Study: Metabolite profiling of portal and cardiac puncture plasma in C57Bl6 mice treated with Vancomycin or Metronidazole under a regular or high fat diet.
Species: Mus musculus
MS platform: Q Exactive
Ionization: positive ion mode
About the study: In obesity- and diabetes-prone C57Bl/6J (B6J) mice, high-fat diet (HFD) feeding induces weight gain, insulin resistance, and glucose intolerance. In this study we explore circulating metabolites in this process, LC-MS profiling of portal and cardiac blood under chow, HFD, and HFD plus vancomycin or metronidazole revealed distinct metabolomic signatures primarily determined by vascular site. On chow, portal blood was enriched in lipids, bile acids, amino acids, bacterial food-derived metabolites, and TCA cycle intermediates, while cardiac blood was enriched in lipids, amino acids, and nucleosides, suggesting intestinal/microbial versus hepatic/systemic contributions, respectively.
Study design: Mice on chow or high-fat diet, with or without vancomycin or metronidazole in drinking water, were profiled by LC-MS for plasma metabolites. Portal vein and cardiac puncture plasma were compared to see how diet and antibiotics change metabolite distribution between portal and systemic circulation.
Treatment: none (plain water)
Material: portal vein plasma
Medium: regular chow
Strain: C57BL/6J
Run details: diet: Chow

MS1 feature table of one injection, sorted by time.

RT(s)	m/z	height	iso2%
223	176.037	3.5e6	-
223	74.096	8.6e5	-
223	224.040	6.1e5	-
223	115.050	5.6e5	-
223	208.098	2.4e5	-
223	210.113	9.3e5	-
223	124.052	4.9e5	-
223	147.076	1.4e6	-
223	129.065	1.3e6	-
223	314.085	1.0e6	-
224	130.049	9.5e5	-
224	193.087	6.1e5	-
224	313.089	5.6e5	-
224	250.986	3.4e5	-
225	129.065	1.3e6	-
226	185.127	9.7e5	-
226	263.104	3.4e5	-
226	74.096	8.4e5	-
227	199.107	2.5e5	-
227	238.142	2.3e5	-
227	642.473	6.2e5	-
228	542.423	6.3e5	-
228	74.096	8.3e5	-
228	162.075	3.1e5	-
229	209.137	2.4e6	-
229	190.070	3.0e5	-
229	302.121	6.8e5	-
229	132.065	2.3e5	-
230	616.448	2.1e5	-
230	210.140	2.6e5	-
231	614.442	2.5e6	-
231	530.414	4.7e5	-
231	168.122	9.0e5	-
232	152.099	2.8e5	-
232	133.085	4.3e5	-
232	615.445	8.5e5	-
232	369.349	2.6e5	-
233	144.981	2.5e5	-
233	175.086	3.2e5	-
235	162.054	2.3e5	-
235	89.059	2.8e5	-
236	86.060	3.6e5	-
236	372.220	3.5e5	-
236	480.275	2.6e5	-
236	514.392	2.5e5	-
237	586.412	5.9e5	-
237	448.334	3.8e5	-
238	498.285	2.8e5	-
239	252.158	2.5e5	-
240	139.049	2.7e6	1
240	250.092	1.7e6	-
240	267.178	1.5e6	-
240	121.039	1.1e6	-
240	284.205	5.9e5	-
240	477.355	3.4e5	-
240	220.168	3.4e5	-
241	146.059	6.8e5	-
242	462.194	2.6e5	-
242	714.530	3.0e5	-
245	558.381	1.1e6	-
245	686.498	9.5e5	10
245	107.052	4.0e5	-
246	316.084	3.0e5	-
246	183.075	2.1e5	-
246	74.096	1.1e6	-
246	146.055	3.6e5	-
246	412.306	2.2e5	-
247	130.049	9.0e5	-
247	212.112	6.7e5	-
247	147.050	2.4e5	-
247	586.449	8.5e5	10
247	342.246	6.5e5	-
247	503.865	4.9e5	-
247	180.086	3.6e5	-
247	163.059	2.3e5	-
247	138.091	2.3e5	-
248	116.070	1.4e6	-
248	679.121	3.7e5	39
248	225.158	2.6e5	-
248	134.063	1.9e6	-
248	194.047	8.7e5	-
248	147.076	7.6e5	-
248	279.132	7.2e5	-
248	441.327	6.5e5	-
248	188.073	6.3e5	-
248	189.061	5.4e5	-
248	669.175	5.4e5	32
248	616.171	5.1e5	-
248	214.179	4.4e5	-
248	162.054	3.4e5	-
248	134.057	3.1e5	-
248	664.156	2.9e5	-
248	297.034	2.9e5	-
248	195.112	2.6e5	-
248	178.052	2.2e5	-
248	697.205	2.2e5	-
248	232.189	2.1e5	-
248	573.436	3.5e6	4
248	717.159	3.5e5	36
248	155.042	2.7e5	-
248	480.790	1.5e6	-
248	478.792	4.8e5	-
248	470.849	3.5e5	-
248	325.219	3.2e5	-
248	178.118	2.2e5	-
249	484.785	4.5e5	-
249	104.045	3.8e5	-
249	295.126	2.2e5	-
249	144.065	3.9e5	-
249	505.864	5.0e5	-
249	528.389	2.6e5	-
250	473.836	3.2e6	-
250	479.830	2.8e6	3
250	482.787	1.3e6	-
250	194.065	1.0e6	-
250	470.348	6.2e5	-
250	234.132	3.1e5	-
250	267.057	1.3e6	-
250	400.287	4.4e5	-
250	145.049	4.1e5	-
250	441.828	3.4e5	-
250	287.108	2.7e5	-
250	74.096	1.3e6	-
250	204.085	5.4e5	-
250	510.203	2.8e5	-
250	369.349	2.2e5	-
250	458.329	2.2e5	-
250	171.101	2.2e5	-
250	499.368	5.2e5	-
250	177.038	3.1e5	-
250	206.101	2.7e5	-
251	558.417	3.3e5	-
251	121.031	2.2e5	-
252	282.152	2.5e5	-
252	159.028	6.3e5	-
252	158.080	5.8e5	-
252	184.059	2.5e5	-
252	630.437	6.3e5	-
252	141.017	2.2e6	-
254	180.101	2.4e5	-
254	155.044	6.7e5	-
254	212.148	5.2e5	-
254	179.044	4.6e5	-
255	209.054	1.7e6	-
255	196.125	7.2e5	-
255	248.093	3.5e5	-
255	374.090	2.8e5	-
255	164.037	2.8e5	-
255	217.103	8.4e5	-
256	264.088	2.5e5	-
258	711.063	1.5e6	-
258	717.055	8.2e5	-
258	342.042	5.6e5	-
258	730.525	4.8e5	-
258	503.048	2.8e5	-
258	602.407	6.9e5	-
258	336.050	8.5e5	-
259	713.060	1.9e6	-
259	177.042	5.4e5	-
259	340.045	1.3e6	-
259	444.054	9.9e5	-
259	497.057	6.1e5	-
259	186.075	4.2e5	-
259	287.042	3.7e5	-
259	442.057	3.9e5	-
260	100.075	6.6e5	-
260	285.045	5.6e5	-
260	138.054	5.5e5	-
260	286.074	1.1e6	4
260	179.040	5.4e5	-
260	550.403	3.4e5	-
260	154.060	3.3e5	-
261	169.035	1.4e6	-
261	630.474	4.6e5	-
261	521.883	2.8e5	-
261	152.070	2.1e5	-
261	416.246	3.7e5	-
261	463.841	3.1e5	-
262	173.066	1.5e6	-
262	702.494	1.5e6	12
262	521.382	5.3e5	-
262	393.048	4.4e5	-
262	391.051	4.3e5	-
262	283.048	4.2e5	-
262	266.127	3.3e5	-
262	338.047	1.7e6	-
262	130.158	1.1e6	-
262	434.319	4.4e5	-
262	118.086	3.6e5	-
262	492.361	6.5e5	-
262	222.147	3.3e5	-
263	262.073	3.8e5	-
263	285.088	5.8e5	-
263	434.821	2.2e5	-
263	261.089	5.3e5	-
263	169.035	1.1e6	-
264	253.163	1.6e6	-
264	618.464	4.0e5	-
264	275.145	2.8e5	-
264	270.189	6.8e5	-
264	463.340	6.5e5	-
264	173.066	2.2e6	2
264	130.158	1.3e6	-
265	153.040	1.3e6	-
265	328.230	9.4e5	-
265	130.060	7.5e5	-
265	285.080	7.3e5	-
265	263.101	2.5e5	-
265	311.204	4.4e5	-
265	302.069	2.6e5	-
265	130.158	1.4e6	-
265	102.066	9.2e5	-
266	386.272	5.2e5	-
266	444.314	3.1e5	-
267	674.462	2.4e5	-
267	274.120	4.7e5	-
268	102.066	1.8e6	-
268	121.071	1.9e6	-
268	79.021	3.7e5	-
269	130.158	1.4e6	-
269	474.203	1.1e6	4
269	214.154	5.0e5	-
271	74.096	2.7e6	-
271	572.414	3.6e5	-
271	239.116	7.2e5	-
271	302.069	4.5e5	-
271	130.158	2.0e6	-
271	514.875	3.7e5	-
271	550.626	2.5e5	-
272	139.049	3.3e6	1
272	74.096	2.8e6	-
272	774.550	2.2e5	13
272	543.395	4.8e5	-
273	485.854	3.3e5	-
273	514.374	6.6e5	-
273	83.060	6.2e5	-
274	456.332	4.5e5	-
274	130.049	1.3e6	-
274	140.106	4.8e5	-
274	83.060	6.6e5	-
274	485.353	6.2e5	-
274	646.432	2.6e5	-
274	146.979	2.3e5	-
275	130.158	2.1e6	-
275	233.040	2.7e5	-
275	427.311	2.3e5	-
275	176.054	1.2e6	-
275	220.018	9.8e5	-
275	134.044	5.4e5	-
275	674.498	2.5e5	-
275	747.523	2.3e5	-
276	130.049	1.3e6	-
276	190.070	1.2e6	-
276	158.044	5.0e5	-
276	162.075	2.2e5	-
276	102.127	8.0e5	-
276	180.086	4.3e5	-
277	130.158	2.3e6	-
277	83.060	7.2e5	-
277	137.045	5.3e5	-
277	222.015	3.8e5	-
277	172.059	3.1e5	-
277	171.185	2.3e5	-
277	332.328	9.2e5	4
277	536.387	2.8e5	-
277	594.427	2.4e5	-
277	304.297	1.6e6	3
277	214.084	2.8e5	-
277	660.484	2.8e6	10
277	746.520	6.0e5	-
277	565.406	3.0e5	-
277	163.059	2.2e5	-
278	198.096	8.4e5	-
278	186.221	3.3e5	-
278	261.129	5.1e5	-
278	145.049	3.6e5	-
278	127.038	2.9e5	-
278	706.145	2.3e5	23
278	259.073	2.4e5	-
278	262.178	4.6e5	-
279	130.158	3.3e6	-
279	715.057	1.6e6	-
279	139.053	6.3e5	-
279	144.981	5.0e5	-
280	499.053	9.4e5	-
280	83.016	7.7e5	-
281	446.051	1.2e6	-
281	501.050	7.9e5	-
281	448.048	1.0e6	-
281	709.065	9.1e5	-
281	464.279	1.2e6	-
281	126.021	1.1e6	-
281	496.269	1.4e6	-
281	168.031	1.1e6	-
281	462.264	8.0e5	-
282	516.296	2.1e6	-
282	514.280	2.0e6	-
282	531.306	1.6e6	-
282	408.320	4.5e5	-
282	498.285	2.5e6	-
282	157.027	2.2e6	-
282	160.008	9.9e5	-
282	81.014	1.7e6	-
283	284.204	1.3e6	-
283	160.010	1.1e6	-
283	161.026	1.3e6	-
284	168.064	1.3e6	-
284	408.330	5.9e5	-
285	160.029	3.6e5	-
285	195.122	2.0e6	-
285	160.068	4.2e5	-
286	83.015	9.0e5	-
286	158.041	7.4e5	-
286	640.045	1.1e6	-
286	256.174	1.9e6	-
287	533.303	5.5e5	-
287	516.295	2.7e6	-
287	594.307	6.0e5	-
287	240.150	4.6e5	-
287	538.277	4.3e5	-
287	240.179	4.3e5	-
287	259.073	3.7e5	-
288	101.003	1.9e6	-
288	533.321	1.4e6	-
288	517.298	9.6e5	-
288	480.274	2.5e6	-
288	160.011	1.1e6	-
288	157.041	2.9e6	-
288	640.056	9.6e5	-
289	157.028	2.6e6	-
290	790.542	1.0e6	-
290	430.298	8.7e5	-
290	160.008	8.4e5	-
290	640.028	4.7e5	-
290	533.303	4.3e5	-
290	157.029	1.7e6	-
291	704.509	3.6e6	-
291	616.171	3.3e5	-
291	391.099	1.1e6	-
291	160.069	3.2e5	-
292	83.016	7.8e5	-
292	366.099	1.3e6	-
292	640.030	7.7e5	-
293	159.027	2.5e6	-
293	159.950	2.8e5	-
294	387.064	6.1e5	-
294	138.042	3.1e5	-
294	199.100	1.2e6	-
294	163.059	1.1e6	-
295	271.090	1.3e6	-
295	162.075	5.9e5	-
295	638.452	5.5e5	-
296	408.330	2.3e5	-
296	386.143	4.7e5	-
296	500.357	5.0e5	-
296	640.048	3.9e5	-
297	516.296	2.3e6	-
297	498.285	1.7e6	-
297	480.275	1.7e6	-
297	538.278	8.8e5	-
297	462.264	1.6e6	-
297	79.032	6.9e5	-
297	145.049	2.0e6	-
297	85.028	1.3e6	-
297	181.089	6.4e5	-
297	391.098	3.4e5	-
298	609.431	6.9e5	-
298	109.028	3.3e5	-
298	144.065	3.7e5	-
298	160.012	3.9e5	-
298	127.038	8.8e5	-
298	97.028	7.5e5	-
298	471.337	3.5e5	-
298	410.048	3.4e5	-
299	136.038	1.7e6	-
299	269.086	1.1e6	-
299	244.077	9.9e5	-
299	580.412	9.1e5	-
299	177.065	3.4e5	-
299	378.082	3.4e5	-
299	144.981	5.3e5	-
299	219.025	3.2e5	-
299	383.113	2.8e5	-
300	154.049	2.5e6	-
300	154.068	2.4e6	-
300	344.080	8.7e5	-
300	651.529	6.7e5	15
300	625.514	1.5e6	-
301	626.517	6.7e5	-
301	734.482	2.5e5	-
301	623.498	3.9e5	-
301	689.986	2.7e5	-
302	498.285	4.0e5	-
302	227.149	7.1e5	-
302	551.894	5.7e5	-
302	599.499	2.9e6	-
302	532.366	4.0e5	-
302	79.010	3.5e5	-
302	504.298	2.4e5	-
302	117.054	2.2e5	-
